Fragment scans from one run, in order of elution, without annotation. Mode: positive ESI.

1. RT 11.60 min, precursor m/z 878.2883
| mz | height |
| --- | --- |
| 237.0625 | 100 |
| 238.0643 | 20 |
| 239.0600 | 12 |
| 311.0853 | 7 |

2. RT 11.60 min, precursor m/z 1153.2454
| mz | height |
| --- | --- |
| 1017.2681 | 100 |
| 1018.2686 | 96 |
| 1019.2649 | 82 |
| 1020.2683 | 44 |
| 1021.2718 | 27 |
| 1022.2672 | 9 |
| 1153.2590 | 4 |
| 521.1057 | 3 |
| 1151.2883 | 3 |

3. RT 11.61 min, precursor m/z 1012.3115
| mz | height |
| --- | --- |
| 355.0607 | 100 |
| 237.0627 | 64 |
| 371.0930 | 40 |
| 429.0826 | 39 |
| 299.0493 | 38 |
| 359.0197 | 35 |
| 356.0608 | 34 |
| 357.0595 | 20 |
| 372.0931 | 17 |
| 430.0847 | 16 |
| 238.0616 | 16 |
| 445.1151 | 15 |
| 284.9975 | 14 |
| 281.0371 | 14 |
| 223.0460 | 13 |
| 341.0078 | 12 |
| 360.0199 | 12 |
| 373.0842 | 10 |

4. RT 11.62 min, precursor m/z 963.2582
| mz | height |
| --- | --- |
| 299.0490 | 100 |
| 355.0611 | 85 |
| 359.0197 | 70 |
| 239.0784 | 67 |
| 429.0823 | 48 |
| 281.0374 | 36 |
| 225.0249 | 32 |
| 415.0303 | 31 |
| 221.0658 | 28 |
| 167.0321 | 27 |
| 149.0199 | 27 |
| 341.0084 | 24 |
| 356.0616 | 23 |
| 300.0498 | 22 |
| 360.0200 | 22 |
| 503.1043 | 21 |
| 430.0824 | 20 |
| 357.0593 | 17 |

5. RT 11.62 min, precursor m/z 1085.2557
| mz | height |
| --- | --- |
| 1018.2680 | 100 |
| 1017.2681 | 96 |
| 1019.2664 | 91 |
| 541.1192 | 46 |
| 521.1079 | 44 |
| 1020.2661 | 42 |
| 542.1171 | 24 |
| 1021.2667 | 22 |
| 447.0856 | 21 |
| 522.1084 | 20 |
| 595.1281 | 16 |
| 467.0970 | 15 |
| 543.1155 | 15 |
| 615.1395 | 13 |
| 523.1057 | 13 |
| 617.1362 | 8 |
| 1022.2648 | 8 |
| 616.1401 | 8 |

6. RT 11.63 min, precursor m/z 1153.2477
| mz | height |
| --- | --- |
| 1017.2684 | 100 |
| 1018.2673 | 92 |
| 1019.2659 | 89 |
| 1020.2713 | 48 |
| 1021.2631 | 24 |
| 1022.2751 | 7 |
| 356.0674 | 5 |
| 355.0609 | 5 |
| 1153.2626 | 5 |
| 1151.2728 | 3 |
| 1023.2640 | 3 |

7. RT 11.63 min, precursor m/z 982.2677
| mz | height |
| --- | --- |
| 355.0606 | 100 |
| 371.0920 | 52 |
| 429.0836 | 33 |
| 299.0484 | 31 |
| 356.0609 | 29 |
| 359.0200 | 29 |
| 445.1171 | 21 |
| 357.0598 | 20 |
| 223.0444 | 20 |
| 430.0831 | 15 |
| 372.0920 | 14 |
| 373.0887 | 12 |
| 341.0070 | 11 |
| 297.0678 | 9 |
| 300.0497 | 8 |
| 446.1155 | 8 |
| 284.9953 | 7 |
| 360.0176 | 7 |

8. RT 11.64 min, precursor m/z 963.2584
| mz | height |
| --- | --- |
| 299.0491 | 100 |
| 355.0610 | 83 |
| 359.0197 | 74 |
| 239.0781 | 65 |
| 429.0836 | 57 |
| 225.0249 | 38 |
| 281.0370 | 38 |
| 415.0306 | 34 |
| 149.0202 | 31 |
| 356.0607 | 30 |
| 221.0664 | 26 |
| 360.0206 | 26 |
| 167.0322 | 25 |
| 300.0502 | 23 |
| 357.0591 | 21 |
| 430.0832 | 21 |
| 341.0082 | 21 |
| 503.1052 | 20 |

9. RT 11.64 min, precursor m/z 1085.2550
| mz | height |
| --- | --- |
| 1017.2675 | 100 |
| 1018.2692 | 85 |
| 1019.2676 | 83 |
| 541.1186 | 48 |
| 1020.2657 | 43 |
| 521.1076 | 38 |
| 542.1212 | 23 |
| 1021.2651 | 22 |
| 615.1392 | 18 |
| 522.1067 | 18 |
| 543.1176 | 17 |
| 447.0865 | 16 |
| 523.1065 | 13 |
| 595.1281 | 13 |
| 467.0977 | 11 |
| 616.1415 | 10 |
| 1022.2676 | 7 |
| 468.0972 | 7 |

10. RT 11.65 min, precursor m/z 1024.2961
| mz | height |
| --- | --- |
| 299.0490 | 100 |
| 355.0606 | 91 |
| 429.0835 | 68 |
| 359.0199 | 60 |
| 239.0786 | 56 |
| 356.0612 | 36 |
| 281.0385 | 33 |
| 225.0249 | 30 |
| 300.0500 | 29 |
| 430.0848 | 27 |
| 221.0647 | 25 |
| 503.1028 | 24 |
| 415.0305 | 23 |
| 431.0818 | 20 |
| 360.0191 | 19 |
| 149.0208 | 18 |
| 301.0473 | 17 |
| 167.0336 | 15 |

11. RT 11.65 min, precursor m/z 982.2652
| mz | height |
| --- | --- |
| 355.0611 | 100 |
| 371.0938 | 65 |
| 299.0492 | 44 |
| 356.0610 | 36 |
| 359.0189 | 34 |
| 429.0831 | 29 |
| 445.1142 | 26 |
| 357.0577 | 24 |
| 373.0855 | 19 |
| 372.0946 | 17 |
| 360.0203 | 17 |
| 284.9975 | 16 |
| 281.0385 | 16 |
| 300.0487 | 16 |
| 430.0834 | 15 |
| 223.0447 | 12 |
| 431.0812 | 10 |
| 301.0461 | 9 |

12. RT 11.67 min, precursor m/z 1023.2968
| mz | height |
| --- | --- |
| 355.0605 | 100 |
| 299.0479 | 91 |
| 359.0200 | 66 |
| 429.0816 | 62 |
| 239.0786 | 49 |
| 225.0251 | 35 |
| 281.0392 | 32 |
| 503.1004 | 30 |
| 356.0610 | 30 |
| 149.0206 | 28 |
| 221.0661 | 27 |
| 415.0304 | 27 |
| 360.0220 | 26 |
| 430.0830 | 24 |
| 300.0504 | 23 |
| 240.0789 | 20 |
| 504.1060 | 20 |
| 167.0318 | 20 |

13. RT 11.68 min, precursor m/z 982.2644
| mz | height |
| --- | --- |
| 355.0604 | 100 |
| 371.0921 | 63 |
| 429.0851 | 43 |
| 299.0494 | 39 |
| 359.0180 | 36 |
| 356.0622 | 33 |
| 223.0466 | 19 |
| 357.0580 | 18 |
| 445.1146 | 17 |
| 372.0907 | 17 |
| 281.0380 | 15 |
| 430.0842 | 14 |
| 431.0816 | 14 |
| 373.0915 | 14 |
| 284.9934 | 13 |
| 300.0504 | 12 |
| 297.0699 | 11 |
| 360.0215 | 11 |

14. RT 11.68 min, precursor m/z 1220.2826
| mz | height |
| --- | --- |
| 541.1179 | 100 |
| 1153.2885 | 74 |
| 1151.2889 | 67 |
| 1152.2891 | 63 |
| 542.1201 | 53 |
| 1154.2861 | 45 |
| 615.1376 | 29 |
| 1155.2902 | 27 |
| 467.0985 | 26 |
| 655.1317 | 26 |
| 543.1160 | 24 |
| 616.1440 | 23 |
| 656.1273 | 19 |
| 657.1313 | 17 |
| 617.1385 | 15 |
| 729.1583 | 14 |
| 544.1185 | 13 |
| 581.1213 | 12 |

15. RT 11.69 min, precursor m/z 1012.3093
| mz | height |
| --- | --- |
| 355.0601 | 100 |
| 237.0625 | 67 |
| 371.0925 | 47 |
| 299.0497 | 44 |
| 429.0819 | 41 |
| 359.0183 | 41 |
| 356.0618 | 31 |
| 357.0574 | 22 |
| 445.1140 | 19 |
| 238.0639 | 16 |
| 430.0827 | 15 |
| 284.9954 | 15 |
| 223.0457 | 15 |
| 372.0935 | 15 |
| 281.0368 | 15 |
| 239.0745 | 13 |
| 341.0070 | 12 |
| 300.0510 | 11 |

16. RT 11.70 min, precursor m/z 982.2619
| mz | height |
| --- | --- |
| 355.0599 | 100 |
| 371.0929 | 60 |
| 356.0606 | 43 |
| 429.0814 | 39 |
| 359.0204 | 35 |
| 299.0496 | 34 |
| 223.0443 | 29 |
| 357.0568 | 26 |
| 445.1136 | 23 |
| 430.0832 | 19 |
| 373.0878 | 18 |
| 372.0952 | 16 |
| 284.9969 | 15 |
| 281.0389 | 13 |
| 297.0729 | 11 |
| 446.1142 | 11 |
| 300.0480 | 10 |
| 341.0055 | 9 |

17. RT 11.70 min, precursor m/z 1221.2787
| mz | height |
| --- | --- |
| 541.1188 | 100 |
| 1152.2861 | 80 |
| 1153.2924 | 67 |
| 542.1177 | 60 |
| 1151.2906 | 53 |
| 1154.2935 | 47 |
| 467.0948 | 37 |
| 655.1362 | 35 |
| 543.1172 | 35 |
| 615.1383 | 32 |
| 1155.2844 | 30 |
| 616.1375 | 20 |
| 656.1364 | 17 |
| 657.1279 | 15 |
| 689.1584 | 14 |
| 468.1013 | 13 |
| 617.1425 | 13 |
| 544.1212 | 13 |

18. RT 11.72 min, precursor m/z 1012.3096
| mz | height |
| --- | --- |
| 355.0598 | 100 |
| 237.0631 | 52 |
| 429.0835 | 45 |
| 371.0931 | 39 |
| 359.0190 | 32 |
| 299.0500 | 31 |
| 356.0632 | 25 |
| 357.0609 | 18 |
| 430.0830 | 18 |
| 300.0469 | 15 |
| 223.0464 | 15 |
| 445.1179 | 14 |
| 238.0615 | 13 |
| 360.0179 | 12 |
| 372.0917 | 11 |
| 373.0838 | 10 |
| 341.0072 | 8 |
| 284.9964 | 8 |

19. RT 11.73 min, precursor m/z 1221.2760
| mz | height |
| --- | --- |
| 541.1187 | 100 |
| 1153.2905 | 79 |
| 1151.2913 | 62 |
| 1152.2913 | 61 |
| 1154.2911 | 52 |
| 542.1213 | 49 |
| 615.1399 | 30 |
| 467.0974 | 30 |
| 656.1327 | 24 |
| 1155.2866 | 21 |
| 543.1170 | 20 |
| 544.1204 | 17 |
| 655.1352 | 16 |
| 468.0979 | 12 |
| 616.1389 | 12 |
| 1156.2894 | 11 |
| 617.1362 | 11 |
| 657.1390 | 11 |

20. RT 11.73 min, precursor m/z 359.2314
| mz | height |
| --- | --- |
| 359.2310 | 100 |
| 135.0888 | 5 |

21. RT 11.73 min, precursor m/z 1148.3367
| mz | height |
| --- | --- |
| 355.0605 | 100 |
| 371.0925 | 52 |
| 429.0823 | 38 |
| 356.0609 | 32 |
| 299.0500 | 30 |
| 359.0195 | 28 |
| 357.0597 | 25 |
| 445.1165 | 21 |
| 430.0847 | 15 |
| 372.0958 | 11 |
| 284.9966 | 10 |
| 373.0902 | 10 |
| 360.0204 | 10 |
| 431.0815 | 10 |
| 415.0331 | 9 |
| 223.0465 | 9 |
| 341.0093 | 8 |
| 300.0506 | 8 |

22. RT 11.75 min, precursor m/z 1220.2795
| mz | height |
| --- | --- |
| 541.1174 | 100 |
| 1151.2937 | 92 |
| 1153.2917 | 88 |
| 542.1206 | 72 |
| 1152.2900 | 71 |
| 1154.2865 | 63 |
| 467.0979 | 44 |
| 543.1160 | 40 |
| 1155.2902 | 33 |
| 615.1386 | 32 |
| 655.1309 | 32 |
| 616.1395 | 19 |
| 617.1403 | 18 |
| 729.1553 | 15 |
| 468.0951 | 15 |
| 657.1361 | 14 |
| 544.1166 | 14 |
| 656.1374 | 14 |

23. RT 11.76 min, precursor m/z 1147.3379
| mz | height |
| --- | --- |
| 355.0613 | 100 |
| 371.0938 | 56 |
| 429.0840 | 34 |
| 359.0190 | 31 |
| 356.0614 | 29 |
| 299.0485 | 26 |
| 445.1142 | 26 |
| 357.0591 | 26 |
| 430.0826 | 19 |
| 223.0467 | 16 |
| 372.0922 | 15 |
| 373.0888 | 11 |
| 284.9960 | 10 |
| 281.0367 | 10 |
| 446.1133 | 10 |
| 361.0164 | 10 |
| 300.0520 | 9 |
| 341.0073 | 9 |

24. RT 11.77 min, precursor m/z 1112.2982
| mz | height |
| --- | --- |
| 355.0606 | 100 |
| 299.0495 | 63 |
| 239.0790 | 56 |
| 429.0854 | 43 |
| 359.0206 | 41 |
| 221.0662 | 34 |
| 225.0247 | 28 |
| 281.0379 | 25 |
| 356.0628 | 24 |
| 430.0820 | 21 |
| 431.0846 | 19 |
| 415.0302 | 18 |
| 149.0204 | 17 |
| 357.0581 | 17 |
| 360.0216 | 16 |
| 167.0319 | 14 |
| 300.0518 | 14 |
| 240.0788 | 12 |

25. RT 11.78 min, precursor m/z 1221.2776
| mz | height |
| --- | --- |
| 541.1179 | 100 |
| 1152.2885 | 64 |
| 1153.2903 | 59 |
| 1151.2921 | 56 |
| 542.1198 | 52 |
| 615.1382 | 42 |
| 1154.2902 | 41 |
| 655.1335 | 31 |
| 543.1187 | 28 |
| 467.0969 | 27 |
| 1155.2869 | 27 |
| 616.1390 | 20 |
| 656.1346 | 16 |
| 657.1333 | 13 |
| 468.0973 | 13 |
| 617.1418 | 12 |
| 729.1512 | 11 |
| 581.1111 | 11 |

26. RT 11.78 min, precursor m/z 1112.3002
| mz | height |
| --- | --- |
| 355.0600 | 100 |
| 299.0486 | 66 |
| 239.0781 | 63 |
| 429.0816 | 47 |
| 359.0198 | 46 |
| 221.0661 | 39 |
| 225.0246 | 35 |
| 356.0602 | 31 |
| 415.0324 | 22 |
| 281.0384 | 21 |
| 430.0838 | 20 |
| 167.0323 | 19 |
| 357.0578 | 18 |
| 431.0795 | 18 |
| 147.0397 | 17 |
| 360.0188 | 16 |
| 300.0482 | 16 |
| 149.0198 | 16 |

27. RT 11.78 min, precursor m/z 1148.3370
| mz | height |
| --- | --- |
| 355.0605 | 100 |
| 371.0929 | 49 |
| 356.0615 | 38 |
| 429.0820 | 37 |
| 299.0481 | 29 |
| 359.0197 | 28 |
| 357.0575 | 23 |
| 430.0822 | 21 |
| 445.1133 | 18 |
| 372.0924 | 17 |
| 373.0873 | 13 |
| 431.0811 | 12 |
| 341.0086 | 11 |
| 446.1163 | 10 |
| 360.0197 | 10 |
| 281.0336 | 9 |
| 300.0490 | 7 |
| 284.9972 | 7 |

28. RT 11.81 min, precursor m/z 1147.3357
| mz | height |
| --- | --- |
| 355.0608 | 100 |
| 371.0924 | 51 |
| 356.0620 | 36 |
| 429.0809 | 35 |
| 359.0188 | 34 |
| 299.0498 | 25 |
| 445.1141 | 20 |
| 430.0824 | 20 |
| 372.0915 | 19 |
| 357.0603 | 16 |
| 1144.2118 | 13 |
| 373.0812 | 11 |
| 223.0469 | 10 |
| 431.0817 | 10 |
| 446.1133 | 9 |
| 300.0489 | 9 |
| 239.0782 | 8 |
| 1143.2145 | 8 |

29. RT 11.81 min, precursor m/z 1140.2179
| mz | height |
| --- | --- |
| 1140.2161 | 100 |
| 355.0599 | 16 |
| 1138.2335 | 7 |
| 359.0216 | 6 |
| 1137.2533 | 5 |
| 371.0953 | 5 |
| 299.0487 | 3 |
| 429.0793 | 2 |
| 445.1185 | 2 |
| 223.0435 | 2 |
| 356.0613 | 2 |
| 503.1041 | 2 |
| 281.0397 | 2 |
| 149.0197 | 2 |
| 819.0110 | 2 |
| 225.0202 | 2 |
| 1049.1755 | 2 |
| 908.0610 | 1 |

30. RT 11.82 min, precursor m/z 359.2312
| mz | height |
| --- | --- |
| 359.2300 | 100 |
| 359.1680 | 5 |

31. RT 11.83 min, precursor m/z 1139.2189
| mz | height |
| --- | --- |
| 1139.2172 | 100 |
| 1137.2408 | 3 |
| 355.0605 | 3 |
| 1049.1755 | 2 |
| 299.0514 | 2 |
| 415.0263 | 1 |
| 167.0296 | 1 |
| 906.0682 | 1 |
| 239.0776 | 1 |
| 818.9828 | 1 |
| 743.9865 | 1 |
| 418.9856 | 1 |
| 817.9911 | 1 |
| 744.9688 | 1 |
| 190.0515 | 1 |
| 609.0040 | 1 |
| 554.9742 | 1 |
| 1123.2129 | 1 |

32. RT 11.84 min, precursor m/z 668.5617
| mz | height |
| --- | --- |
| 668.5629 | 100 |
| 650.5532 | 41 |
| 651.5533 | 24 |
| 665.5681 | 9 |
| 380.2554 | 8 |
| 359.0226 | 7 |
| 96.0479 | 6 |
| 191.0480 | 6 |
| 131.0217 | 5 |
| 612.5065 | 5 |
| 666.5580 | 5 |
| 652.5612 | 5 |
| 173.0376 | 5 |
| 226.9349 | 4 |
| 499.4088 | 4 |
| 594.4774 | 4 |
| 241.1081 | 4 |
| 318.2833 | 4 |

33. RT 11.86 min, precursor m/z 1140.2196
| mz | height |
| --- | --- |
| 1140.2223 | 100 |
| 1137.2419 | 6 |
| 1138.2380 | 5 |
| 355.0602 | 5 |
| 819.9965 | 2 |
| 371.0932 | 2 |
| 221.0630 | 2 |
| 744.9797 | 2 |
| 429.0772 | 2 |
| 149.0191 | 1 |
| 240.0799 | 1 |
| 476.9978 | 1 |
| 745.9662 | 1 |
| 359.0081 | 1 |
| 167.0303 | 1 |
| 996.1437 | 1 |
| 669.9722 | 1 |
| 818.8690 | 1 |

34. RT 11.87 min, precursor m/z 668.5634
| mz | height |
| --- | --- |
| 668.5635 | 100 |
| 650.5533 | 35 |
| 191.0491 | 14 |
| 665.5682 | 12 |
| 652.5627 | 10 |
| 651.5528 | 10 |
| 380.2480 | 9 |
| 666.7956 | 8 |
| 665.4633 | 7 |
| 359.0227 | 6 |
| 173.0353 | 6 |
| 398.2619 | 6 |
| 342.1967 | 6 |
| 343.1978 | 5 |
| 666.5699 | 5 |
| 226.9351 | 5 |
| 595.4861 | 4 |
| 96.0470 | 4 |

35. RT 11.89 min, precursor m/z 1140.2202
| mz | height |
| --- | --- |
| 1140.2185 | 100 |
| 1137.2439 | 8 |
| 1138.2365 | 7 |
| 299.0492 | 3 |
| 359.0179 | 2 |
| 240.0765 | 2 |
| 908.0779 | 2 |
| 819.9815 | 2 |
| 221.0672 | 2 |
| 281.0392 | 2 |
| 355.0704 | 1 |
| 1037.4897 | 1 |

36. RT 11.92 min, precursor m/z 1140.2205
| mz | height |
| --- | --- |
| 1140.2179 | 100 |
| 1137.2371 | 7 |
| 1138.2454 | 5 |
| 202.0127 | 4 |
| 477.0075 | 3 |
| 818.9988 | 2 |
| 239.0757 | 2 |
| 756.8782 | 2 |

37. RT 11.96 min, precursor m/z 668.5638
| mz | height |
| --- | --- |
| 668.5655 | 100 |
| 650.5488 | 48 |
| 665.5745 | 34 |
| 651.5606 | 17 |
| 666.5712 | 11 |
| 666.7997 | 7 |
| 380.2506 | 7 |
| 355.0581 | 7 |
| 173.0377 | 7 |
| 665.6373 | 6 |
| 241.1012 | 6 |
| 299.2236 | 6 |
| 499.4086 | 6 |
| 594.4830 | 5 |
| 665.4880 | 5 |
| 142.9110 | 5 |
| 356.0558 | 5 |
| 359.0172 | 5 |

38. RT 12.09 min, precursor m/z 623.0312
| mz | height |
| --- | --- |
| 623.0341 | 100 |
| 540.0022 | 81 |
| 621.4176 | 36 |
| 558.0153 | 28 |
| 477.9862 | 27 |
| 475.9897 | 22 |
| 393.9637 | 18 |
| 541.0084 | 13 |
| 415.9622 | 12 |
| 455.9844 | 12 |
| 413.9721 | 11 |
| 379.1772 | 10 |
| 142.9119 | 9 |
| 331.9450 | 7 |
| 620.4376 | 6 |
| 353.9506 | 5 |
| 478.9857 | 5 |
| 290.9129 | 5 |

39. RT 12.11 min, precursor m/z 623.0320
| mz | height |
| --- | --- |
| 623.0323 | 100 |
| 540.0044 | 70 |
| 477.9886 | 24 |
| 621.4128 | 24 |
| 558.0172 | 19 |
| 393.9641 | 16 |
| 455.9828 | 15 |
| 475.9917 | 15 |
| 415.9696 | 13 |
| 413.9697 | 9 |
| 351.9457 | 8 |
| 142.9135 | 7 |
| 478.9936 | 7 |
| 541.0040 | 7 |
| 331.9412 | 7 |
| 291.9213 | 6 |
| 620.4312 | 6 |
| 391.9651 | 5 |

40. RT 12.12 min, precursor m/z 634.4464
| mz | height |
| --- | --- |
| 634.4443 | 100 |
| 142.9122 | 8 |
| 632.4321 | 5 |
| 226.9353 | 2 |
| 90.9418 | 2 |
| 357.0587 | 2 |
| 164.8985 | 2 |
| 632.5002 | 2 |
| 360.2546 | 1 |
| 563.4042 | 1 |
| 158.9399 | 1 |
| 215.1164 | 1 |
| 119.0546 | 1 |

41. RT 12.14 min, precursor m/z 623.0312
| mz | height |
| --- | --- |
| 623.0311 | 100 |
| 540.0035 | 88 |
| 477.9850 | 28 |
| 621.4092 | 23 |
| 558.0188 | 22 |
| 475.9901 | 19 |
| 393.9600 | 14 |
| 455.9816 | 14 |
| 415.9661 | 12 |
| 620.4311 | 12 |
| 541.0097 | 11 |
| 413.9687 | 9 |
| 142.9116 | 8 |
| 331.9420 | 7 |
| 395.9563 | 5 |
| 269.9228 | 4 |
| 478.9808 | 4 |
| 373.9561 | 4 |

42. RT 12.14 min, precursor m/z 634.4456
| mz | height |
| --- | --- |
| 634.4439 | 100 |
| 632.4348 | 10 |
| 142.9130 | 7 |
| 123.9765 | 3 |
| 360.2458 | 3 |
| 632.3446 | 3 |
| 632.5622 | 2 |
| 632.5990 | 1 |
| 616.4918 | 1 |
| 631.5644 | 1 |
| 348.2451 | 1 |
| 123.0900 | 1 |
| 164.8959 | 1 |
| 226.9356 | 1 |
| 224.0474 | 1 |
| 366.2620 | 1 |
| 587.4191 | 1 |
| 378.2623 | 1 |

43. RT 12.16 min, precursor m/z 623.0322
| mz | height |
| --- | --- |
| 623.0323 | 100 |
| 540.0035 | 75 |
| 477.9832 | 30 |
| 558.0158 | 27 |
| 475.9897 | 18 |
| 455.9839 | 17 |
| 393.9620 | 14 |
| 621.4161 | 13 |
| 415.9641 | 13 |
| 413.9707 | 12 |
| 331.9421 | 12 |
| 620.4300 | 12 |
| 351.9481 | 7 |
| 457.9774 | 7 |
| 289.9318 | 6 |
| 541.0068 | 6 |
| 352.9350 | 5 |
| 334.2292 | 5 |

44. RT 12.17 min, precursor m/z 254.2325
| mz | height |
| --- | --- |
| 212.2172 | 100 |
| 254.2335 | 28 |
| 213.2211 | 27 |
| 156.1500 | 11 |
| 210.2026 | 9 |
| 125.1052 | 9 |
| 123.0875 | 8 |
| 83.0541 | 7 |
| 212.2704 | 7 |
| 211.2052 | 6 |
| 137.1050 | 5 |
| 86.0618 | 5 |
| 128.1179 | 5 |
| 69.0341 | 5 |
| 214.0722 | 5 |
| 132.0198 | 4 |

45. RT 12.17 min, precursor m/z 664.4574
| mz | height |
| --- | --- |
| 664.4570 | 100 |
| 662.4399 | 32 |
| 661.4301 | 7 |
| 438.2234 | 3 |
| 226.9343 | 2 |
| 662.3525 | 2 |
| 142.9137 | 2 |
| 568.5061 | 2 |
| 439.2190 | 1 |
| 620.4296 | 1 |
| 622.0285 | 1 |
| 359.0187 | 1 |
| 420.2117 | 1 |
| 158.9429 | 1 |
| 621.4282 | 1 |

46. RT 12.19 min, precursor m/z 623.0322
| mz | height |
| --- | --- |
| 623.0312 | 100 |
| 540.0032 | 86 |
| 477.9866 | 33 |
| 558.0158 | 29 |
| 620.4301 | 21 |
| 393.9629 | 20 |
| 621.4243 | 18 |
| 455.9842 | 15 |
| 475.9906 | 14 |
| 413.9688 | 11 |
| 415.9648 | 11 |
| 541.0048 | 9 |
| 334.2301 | 8 |
| 351.9513 | 8 |
| 331.9405 | 7 |
| 457.9780 | 7 |
| 289.9302 | 6 |
| 269.9225 | 6 |

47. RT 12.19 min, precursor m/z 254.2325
| mz | height |
| --- | --- |
| 212.2186 | 100 |
| 254.2325 | 21 |
| 213.2244 | 15 |
| 83.0516 | 11 |
| 109.0705 | 7 |
| 210.2013 | 7 |
| 114.0971 | 6 |
| 128.1177 | 5 |
| 86.0625 | 5 |
| 184.8685 | 4 |
| 81.0358 | 4 |
| 95.0573 | 4 |
| 186.0828 | 4 |
| 123.0897 | 3 |

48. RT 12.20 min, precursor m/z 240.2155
| mz | height |
| --- | --- |
| 198.2011 | 100 |
| 97.0688 | 17 |
| 199.2036 | 14 |
| 114.0965 | 11 |
| 240.2173 | 11 |
| 111.0865 | 8 |
| 69.0337 | 7 |
| 156.1509 | 7 |
| 86.0615 | 7 |
| 123.0873 | 6 |
| 83.0516 | 6 |
| 196.1854 | 6 |
| 124.0912 | 6 |
| 128.1131 | 6 |
| 100.0818 | 5 |
| 98.0649 | 4 |
| 142.1313 | 4 |
| 198.0508 | 4 |

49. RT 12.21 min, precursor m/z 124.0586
| mz | height |
| --- | --- |
| 124.0584 | 100 |
| 83.0260 | 34 |
| 107.0292 | 16 |
| 122.0667 | 13 |
| 79.0195 | 5 |
| 106.0333 | 4 |
| 96.0341 | 4 |
| 84.0267 | 4 |
| 108.0365 | 4 |
| 85.0420 | 3 |
| 95.0294 | 2 |
| 110.0521 | 2 |
| 65.9947 | 2 |
| 77.0018 | 2 |

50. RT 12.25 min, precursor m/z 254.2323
| mz | height |
| --- | --- |
| 212.2184 | 100 |
| 254.2329 | 14 |
| 213.2201 | 12 |
| 95.0526 | 8 |
| 69.0341 | 5 |
| 83.0512 | 4 |
| 154.1344 | 4 |
| 100.0824 | 4 |
| 111.0867 | 4 |
| 137.1029 | 4 |
| 210.2026 | 3 |
| 128.1134 | 3 |
| 156.1502 | 3 |
| 97.0683 | 3 |

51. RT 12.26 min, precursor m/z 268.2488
| mz | height |
| --- | --- |
| 226.2359 | 100 |
| 186.2025 | 17 |
| 268.2493 | 14 |
| 227.2368 | 10 |
| 224.2180 | 8 |
| 83.0516 | 7 |
| 97.0682 | 5 |
| 111.0860 | 4 |
| 69.0325 | 4 |
| 151.1256 | 3 |
| 126.0989 | 3 |

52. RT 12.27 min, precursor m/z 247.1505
| mz | height |
| --- | --- |
| 124.0588 | 100 |
| 148.0618 | 27 |
| 107.0298 | 10 |
| 165.0894 | 10 |
| 125.0635 | 5 |
| 83.0248 | 4 |
| 189.0925 | 4 |

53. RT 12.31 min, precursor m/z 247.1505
| mz | height |
| --- | --- |
| 124.0581 | 100 |
| 148.0617 | 36 |
| 135.9435 | 15 |
| 107.0284 | 10 |
| 165.0897 | 5 |
| 117.9316 | 4 |
| 125.0592 | 4 |
| 153.9567 | 4 |
| 149.0668 | 3 |
| 166.0906 | 3 |

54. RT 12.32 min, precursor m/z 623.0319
| mz | height |
| --- | --- |
| 623.0320 | 100 |
| 540.0043 | 91 |
| 477.9843 | 36 |
| 558.0157 | 30 |
| 475.9898 | 20 |
| 455.9828 | 18 |
| 393.9628 | 17 |
| 413.9699 | 14 |
| 415.9669 | 13 |
| 541.0051 | 11 |
| 331.9438 | 10 |
| 457.9795 | 7 |
| 351.9511 | 7 |
| 289.9302 | 7 |
| 395.9586 | 4 |
| 373.9566 | 4 |
| 269.9223 | 4 |
| 290.9138 | 4 |

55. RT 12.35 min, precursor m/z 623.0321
| mz | height |
| --- | --- |
| 623.0317 | 100 |
| 540.0038 | 90 |
| 477.9855 | 32 |
| 558.0156 | 27 |
| 475.9894 | 20 |
| 393.9627 | 18 |
| 455.9834 | 17 |
| 415.9658 | 12 |
| 413.9701 | 12 |
| 331.9423 | 10 |
| 541.0065 | 9 |
| 351.9505 | 8 |
| 289.9295 | 5 |
| 457.9808 | 4 |
| 353.9454 | 4 |
| 478.9845 | 4 |
| 559.0157 | 4 |
| 269.9205 | 4 |

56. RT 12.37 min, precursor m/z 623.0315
| mz | height |
| --- | --- |
| 623.0316 | 100 |
| 540.0038 | 82 |
| 477.9854 | 33 |
| 558.0143 | 27 |
| 475.9897 | 20 |
| 393.9628 | 17 |
| 455.9821 | 16 |
| 415.9651 | 12 |
| 413.9705 | 11 |
| 331.9433 | 9 |
| 541.0073 | 9 |
| 351.9502 | 6 |
| 457.9777 | 6 |
| 289.9300 | 5 |
| 478.9826 | 4 |
| 290.9149 | 4 |

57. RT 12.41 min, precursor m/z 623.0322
| mz | height |
| --- | --- |
| 623.0314 | 100 |
| 540.0036 | 81 |
| 477.9848 | 28 |
| 558.0151 | 25 |
| 475.9890 | 16 |
| 455.9819 | 15 |
| 393.9632 | 14 |
| 415.9655 | 11 |
| 413.9694 | 9 |
| 541.0070 | 9 |
| 331.9435 | 8 |
| 351.9519 | 7 |
| 457.9757 | 5 |
| 269.9222 | 4 |
| 289.9293 | 4 |

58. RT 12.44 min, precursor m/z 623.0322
| mz | height |
| --- | --- |
| 623.0319 | 100 |
| 540.0042 | 76 |
| 477.9854 | 29 |
| 558.0154 | 24 |
| 475.9889 | 16 |
| 393.9639 | 15 |
| 455.9824 | 14 |
| 415.9659 | 10 |
| 413.9685 | 9 |
| 541.0040 | 9 |
| 331.9441 | 7 |
| 351.9507 | 6 |
| 289.9296 | 5 |
| 457.9768 | 4 |

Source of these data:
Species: Rivulariaceae (cyanobacteria)
Mass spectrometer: maXis
Sample: extract: crude extract; method: C18 reversed phase LC-MS/MS, maXis Q-TOF, ESI
Data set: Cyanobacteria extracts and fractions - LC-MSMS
